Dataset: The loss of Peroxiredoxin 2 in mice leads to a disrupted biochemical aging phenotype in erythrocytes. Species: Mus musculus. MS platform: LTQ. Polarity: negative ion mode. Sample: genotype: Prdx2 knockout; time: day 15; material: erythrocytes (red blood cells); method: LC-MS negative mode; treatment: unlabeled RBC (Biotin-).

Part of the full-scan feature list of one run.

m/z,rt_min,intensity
700.7,6.26,3.4e3
885.2,6.26,3.2e3
607.5,6.26,3.0e3
437.6,6.26,3.0e3
651.9,6.26,2.7e3
275.4,6.26,2.5e3
355.7,6.26,2.2e3
583.5,6.26,1.9e3
597.9,6.26,1.9e3
305.3,6.26,1.6e3
122.4,6.26,1.3e4
846.2,6.26,1.2e4
872.2,6.26,9.0e3
826.1,6.26,7.8e3
823.2,6.26,6.4e3
343.7,6.26,4.6e3
802.2,6.26,4.4e3
878.6,6.26,3.9e3
903.5,6.26,3.4e3
927.7,6.26,3.1e3
675.7,6.26,2.8e3
679.6,6.26,2.7e3
705.8,6.26,2.3e3
542.2,6.26,2.2e3
274.5,6.26,2.1e3
710.0,6.26,1.9e3
441.3,6.27,3.3e3
677.7,6.27,2.9e3
905.6,6.27,2.6e3
781.3,6.27,2.0e3
754.7,6.27,1.5e3
858.8,6.28,1.0e4
853.6,6.28,4.9e3
426.3,6.28,2.6e3
328.3,6.28,2.5e3
338.0,6.28,1.8e3
522.5,6.28,1.5e3
866.1,6.29,1.2e4
793.6,6.29,5.3e3
444.2,6.29,1.0e3
242.5,6.29,1.0e4
870.2,6.29,5.6e3
265.0,6.29,3.1e3
925.5,6.29,1.9e3
294.3,6.29,1.3e3
399.7,6.30,1.9e3
250.8,6.31,8.6e3
418.5,6.31,5.9e3
334.6,6.31,5.8e3
372.7,6.31,2.9e3
266.1,6.31,1.5e3
380.5,6.31,1.5e3
457.9,6.32,1.7e3
322.4,6.32,1.5e3
574.0,6.32,1.4e3
498.5,6.32,1.3e3
146.1,6.32,8.9e3
356.6,6.32,4.6e3
264.4,6.32,3.1e3
524.2,6.32,2.0e3
370.6,6.32,1.9e3
468.2,6.32,1.7e3
469.5,6.32,1.7e3
427.6,6.32,1.4e3
379.7,6.32,1.3e3
602.4,6.32,1.1e3
400.9,6.33,3.1e3
459.4,6.33,2.7e3
482.4,6.33,2.5e3
395.8,6.33,2.2e3
493.5,6.33,1.6e3
544.5,6.33,1.6e3
335.6,6.33,1.3e3
563.5,6.33,1.1e3
730.5,6.33,1.1e3
440.5,6.34,5.2e3
449.6,6.34,2.4e3
370.9,6.34,1.7e3
443.7,6.34,1.5e3
224.1,6.34,1.4e3
681.5,6.34,1.4e3
670.6,6.34,1.3e3
479.7,6.34,1.3e3
346.8,6.34,1.3e3
361.2,6.34,1.2e3
147.1,6.34,6.4e3
274.9,6.34,6.1e3
234.1,6.34,3.0e3
484.5,6.34,2.9e3
387.6,6.34,2.3e3
321.6,6.34,2.3e3
325.1,6.34,2.2e3
471.6,6.34,1.9e3
752.5,6.34,1.8e3
384.8,6.34,1.4e3
397.0,6.34,1.3e3
622.7,6.34,1.3e3
375.5,6.34,1.2e3
500.4,6.34,1.2e3
250.5,6.35,8.6e3
